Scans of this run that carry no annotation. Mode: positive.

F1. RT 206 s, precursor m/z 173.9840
150.969 -> I=100
150.015 -> I=93
173.983 -> I=90
132.958 -> I=62
155.975 -> I=44
131.003 -> I=38
129.999 -> I=32
116.924 -> I=31
142.951 -> I=29
149.957 -> I=27
116.970 -> I=24
158.082 -> I=24
139.112 -> I=22
140.023 -> I=22
131.931 -> I=17

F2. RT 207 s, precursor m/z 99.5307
87.004 -> I=100
97.011 -> I=94
91.028 -> I=72
89.006 -> I=70
88.021 -> I=61
95.921 -> I=61
91.948 -> I=59
88.949 -> I=41

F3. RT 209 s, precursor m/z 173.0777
173.077 -> I=100
150.970 -> I=13
155.976 -> I=10
155.106 -> I=10
167.972 -> I=8
139.015 -> I=8
139.070 -> I=8
97.062 -> I=6
167.017 -> I=6
148.982 -> I=5
113.044 -> I=5
156.978 -> I=4
122.013 -> I=4
132.991 -> I=4
168.977 -> I=4
131.052 -> I=4
150.010 -> I=3
157.087 -> I=3
134.978 -> I=3
157.970 -> I=3
111.983 -> I=3
115.058 -> I=3
132.947 -> I=3
149.000 -> I=3
90.946 -> I=3
151.114 -> I=3
150.899 -> I=2
151.179 -> I=2
149.946 -> I=2

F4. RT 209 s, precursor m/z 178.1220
178.120 -> I=100
98.975 -> I=22
110.015 -> I=10
140.002 -> I=10
133.065 -> I=9
159.138 -> I=9
172.949 -> I=9
100.975 -> I=8
134.099 -> I=8
170.112 -> I=7
119.950 -> I=6
125.966 -> I=6
116.977 -> I=5

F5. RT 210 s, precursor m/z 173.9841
155.975 -> I=100
150.015 -> I=81
132.957 -> I=79
173.985 -> I=75
139.073 -> I=47
143.962 -> I=44
149.965 -> I=44
157.088 -> I=44
111.984 -> I=41
133.969 -> I=38
155.950 -> I=37
167.967 -> I=28
151.943 -> I=21

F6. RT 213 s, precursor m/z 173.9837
173.981 -> I=100
90.941 -> I=94
132.965 -> I=89
150.964 -> I=77
133.959 -> I=62
155.971 -> I=62
149.942 -> I=55
156.111 -> I=52
129.997 -> I=49
103.005 -> I=43
114.052 -> I=43
121.108 -> I=43
128.987 -> I=40
158.935 -> I=40
131.994 -> I=38
116.002 -> I=37
97.067 -> I=34
149.001 -> I=32
157.082 -> I=32
137.967 -> I=31
150.015 -> I=31
143.031 -> I=29
151.986 -> I=28
167.970 -> I=23
144.064 -> I=18
107.084 -> I=17

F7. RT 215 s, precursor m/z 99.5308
87.005 -> I=100
96.009 -> I=47
88.004 -> I=16
95.013 -> I=15
82.995 -> I=14
90.943 -> I=13

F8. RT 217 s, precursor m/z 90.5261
88.024 -> I=100
79.017 -> I=82
87.001 -> I=11
75.009 -> I=6

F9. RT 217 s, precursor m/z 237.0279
150.127 -> I=100
176.022 -> I=80
218.119 -> I=80
107.966 -> I=67
156.974 -> I=64
185.994 -> I=58
198.010 -> I=56
203.018 -> I=56
221.105 -> I=53
158.995 -> I=51
219.096 -> I=51
195.018 -> I=49
196.999 -> I=49
208.004 -> I=44
116.987 -> I=40
177.006 -> I=40
194.234 -> I=31
228.082 -> I=31

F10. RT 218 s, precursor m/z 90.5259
88.022 -> I=100
79.018 -> I=41
87.003 -> I=15

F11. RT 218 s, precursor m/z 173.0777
173.077 -> I=100
155.973 -> I=28
131.930 -> I=15
167.011 -> I=14
150.970 -> I=10
97.991 -> I=10
114.937 -> I=10
87.046 -> I=8
86.996 -> I=7
149.937 -> I=7
130.989 -> I=7
133.003 -> I=7
100.072 -> I=6
149.963 -> I=6
151.006 -> I=6
90.947 -> I=6
116.067 -> I=6
132.957 -> I=6
141.996 -> I=6
119.087 -> I=5
129.991 -> I=5
131.969 -> I=5
150.014 -> I=5
157.085 -> I=5
155.102 -> I=5
130.965 -> I=5
167.968 -> I=4

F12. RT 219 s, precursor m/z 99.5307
87.003 -> I=100
96.008 -> I=99
98.010 -> I=63
88.003 -> I=56
97.032 -> I=41
77.996 -> I=31
79.017 -> I=25
88.020 -> I=22
90.948 -> I=19

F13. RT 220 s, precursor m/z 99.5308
96.010 -> I=100
88.024 -> I=60
87.003 -> I=36
97.026 -> I=25
87.088 -> I=24
97.992 -> I=20
88.999 -> I=17
77.996 -> I=17

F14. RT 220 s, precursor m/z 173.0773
173.079 -> I=100
150.967 -> I=16
150.017 -> I=14
155.971 -> I=11
166.073 -> I=10
109.062 -> I=6
90.903 -> I=5
155.103 -> I=5
151.002 -> I=5
148.996 -> I=5
167.124 -> I=5
127.998 -> I=5
115.056 -> I=4
157.118 -> I=4
145.132 -> I=4
124.986 -> I=4
130.990 -> I=4
145.097 -> I=4
132.979 -> I=4
142.948 -> I=4
126.091 -> I=3
167.968 -> I=3

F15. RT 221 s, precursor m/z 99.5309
87.005 -> I=100
88.023 -> I=43
98.018 -> I=30
83.003 -> I=25
97.029 -> I=23

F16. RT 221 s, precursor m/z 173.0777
173.077 -> I=100
150.965 -> I=35
149.940 -> I=21
149.000 -> I=16
147.083 -> I=16
145.045 -> I=15
169.958 -> I=14
143.958 -> I=12
155.961 -> I=12
118.999 -> I=11
151.037 -> I=11
95.084 -> I=11
121.003 -> I=11
142.966 -> I=10
99.044 -> I=9
131.925 -> I=9
131.949 -> I=9
84.960 -> I=8
114.946 -> I=8
132.004 -> I=8
139.019 -> I=7
96.042 -> I=7
109.102 -> I=7
132.968 -> I=7
145.089 -> I=6
150.012 -> I=6

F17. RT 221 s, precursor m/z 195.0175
135.043 -> I=100
173.984 -> I=60
111.985 -> I=31
153.978 -> I=31
155.976 -> I=28
150.979 -> I=23
119.048 -> I=21
170.987 -> I=20
179.123 -> I=19
173.058 -> I=19
171.995 -> I=18
149.035 -> I=17
188.929 -> I=17
173.958 -> I=15
85.064 -> I=15
89.058 -> I=15
159.059 -> I=15
133.086 -> I=14
154.046 -> I=14
132.958 -> I=13
136.123 -> I=13
151.149 -> I=12
97.971 -> I=11
172.834 -> I=9

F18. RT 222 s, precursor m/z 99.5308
87.004 -> I=100
88.023 -> I=37
97.026 -> I=33
95.109 -> I=14
96.002 -> I=14

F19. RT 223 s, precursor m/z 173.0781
173.078 -> I=100
150.968 -> I=17
167.972 -> I=10
149.948 -> I=8
122.019 -> I=7
131.945 -> I=6
143.997 -> I=6
128.065 -> I=6
111.985 -> I=6
148.999 -> I=6
167.020 -> I=5
121.006 -> I=5
139.016 -> I=5
163.024 -> I=5
139.077 -> I=5
168.987 -> I=5
109.100 -> I=4
155.980 -> I=4
136.931 -> I=3
170.099 -> I=2

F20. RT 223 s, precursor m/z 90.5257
88.023 -> I=100
79.018 -> I=38
87.003 -> I=32

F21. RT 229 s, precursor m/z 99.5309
87.001 -> I=100
98.003 -> I=46
88.005 -> I=40

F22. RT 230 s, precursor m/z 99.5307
87.004 -> I=100
89.511 -> I=54
88.520 -> I=37
96.530 -> I=32

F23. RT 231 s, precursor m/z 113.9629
113.965 -> I=100
100.941 -> I=24
108.955 -> I=12

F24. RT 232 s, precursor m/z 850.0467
807.995 -> I=100
850.048 -> I=43
675.978 -> I=17
809.000 -> I=15
440.002 -> I=9
223.065 -> I=8
807.635 -> I=6
830.441 -> I=5
585.375 -> I=5
511.273 -> I=5
810.011 -> I=5
217.083 -> I=4
456.943 -> I=4
613.949 -> I=4
132.979 -> I=4
175.994 -> I=4
693.003 -> I=4
320.916 -> I=4
614.989 -> I=4
299.943 -> I=4
450.187 -> I=4
552.016 -> I=4
583.947 -> I=4
610.875 -> I=4
655.985 -> I=4
208.919 -> I=4
482.964 -> I=4
543.944 -> I=4
618.194 -> I=4
330.056 -> I=3
343.189 -> I=3
483.987 -> I=3
533.967 -> I=3
541.966 -> I=3
807.005 -> I=3
245.933 -> I=3

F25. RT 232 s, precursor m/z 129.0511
129.051 -> I=100
108.979 -> I=14
119.033 -> I=10

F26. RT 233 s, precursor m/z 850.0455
808.008 -> I=100
850.055 -> I=32
809.007 -> I=11
655.973 -> I=10
236.956 -> I=9
675.970 -> I=9
807.908 -> I=7
299.929 -> I=6
563.966 -> I=6
693.808 -> I=6
723.605 -> I=6
649.759 -> I=5
597.852 -> I=5
676.772 -> I=5
155.981 -> I=5
216.952 -> I=5
348.971 -> I=5
474.951 -> I=5
235.975 -> I=5
349.927 -> I=5
204.086 -> I=4
421.112 -> I=4
748.709 -> I=4
176.063 -> I=4
807.771 -> I=4
547.970 -> I=4
563.013 -> I=4
153.057 -> I=4
549.468 -> I=4
640.835 -> I=4
725.906 -> I=4
683.121 -> I=4
725.035 -> I=4
730.926 -> I=4
440.915 -> I=4
472.804 -> I=4

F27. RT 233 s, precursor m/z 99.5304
96.010 -> I=100
88.021 -> I=52
97.030 -> I=52
97.000 -> I=48
97.990 -> I=48
87.005 -> I=47

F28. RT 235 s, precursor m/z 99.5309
87.003 -> I=100
95.991 -> I=30
78.000 -> I=20
90.949 -> I=18
96.007 -> I=18

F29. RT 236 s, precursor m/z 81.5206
79.016 -> I=100
76.514 -> I=24
79.519 -> I=23
78.908 -> I=17

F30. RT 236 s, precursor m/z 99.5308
96.010 -> I=100
88.023 -> I=52
77.998 -> I=47
79.022 -> I=29
91.028 -> I=27
87.004 -> I=24
98.006 -> I=11

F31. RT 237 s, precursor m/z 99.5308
96.010 -> I=100
86.988 -> I=42
87.004 -> I=36
88.022 -> I=36

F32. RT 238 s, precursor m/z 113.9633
113.964 -> I=100
90.948 -> I=21
75.025 -> I=17
104.143 -> I=16
100.028 -> I=15
98.022 -> I=13
96.041 -> I=10
85.027 -> I=5

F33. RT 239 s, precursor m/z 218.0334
98.975 -> I=100
177.013 -> I=82
158.016 -> I=62
195.016 -> I=58
111.121 -> I=47
203.191 -> I=47
159.110 -> I=45
175.045 -> I=45
157.973 -> I=40
195.968 -> I=37
149.119 -> I=36
175.947 -> I=35
198.059 -> I=34
201.109 -> I=34
111.041 -> I=30
147.990 -> I=28
178.000 -> I=28
193.974 -> I=27
202.167 -> I=27
175.074 -> I=26
102.947 -> I=25
177.096 -> I=25
149.053 -> I=24
158.996 -> I=24
155.108 -> I=23
212.949 -> I=23
198.989 -> I=18
166.092 -> I=14
192.986 -> I=14

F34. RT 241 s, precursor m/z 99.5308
87.003 -> I=100
88.003 -> I=68
74.976 -> I=53
88.021 -> I=39
79.018 -> I=32
97.026 -> I=29

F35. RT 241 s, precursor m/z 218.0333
195.020 -> I=100
200.023 -> I=38
174.018 -> I=29
177.019 -> I=28
193.006 -> I=26
184.059 -> I=25
136.930 -> I=24
183.035 -> I=24
209.066 -> I=23
83.021 -> I=22
140.000 -> I=22
84.957 -> I=22
98.973 -> I=22
194.071 -> I=20
200.974 -> I=19
129.069 -> I=19
155.108 -> I=19
158.996 -> I=19
176.105 -> I=19
107.068 -> I=18
133.030 -> I=17
158.010 -> I=16
177.002 -> I=16
200.125 -> I=16
116.989 -> I=16
154.938 -> I=15
176.028 -> I=15
202.008 -> I=15
186.928 -> I=13
194.987 -> I=12
212.998 -> I=12
134.998 -> I=8

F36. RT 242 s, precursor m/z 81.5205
79.018 -> I=100

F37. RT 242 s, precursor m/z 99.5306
88.022 -> I=100
87.003 -> I=93
88.117 -> I=25
97.011 -> I=22
98.007 -> I=21
97.027 -> I=21
96.010 -> I=19
90.947 -> I=13

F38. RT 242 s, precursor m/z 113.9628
113.963 -> I=100
100.942 -> I=14
90.949 -> I=13
89.023 -> I=13
91.023 -> I=10
89.090 -> I=4

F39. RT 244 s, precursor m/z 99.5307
87.003 -> I=100
97.034 -> I=48
79.020 -> I=44
90.948 -> I=29
96.009 -> I=28

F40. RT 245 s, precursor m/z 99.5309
96.010 -> I=100
90.952 -> I=94
79.014 -> I=48
78.000 -> I=45
88.022 -> I=45
87.006 -> I=42
87.999 -> I=41
92.949 -> I=39

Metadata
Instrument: maXis
Sample: run type: blank
Data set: CalTech murine model autism study
MassIVE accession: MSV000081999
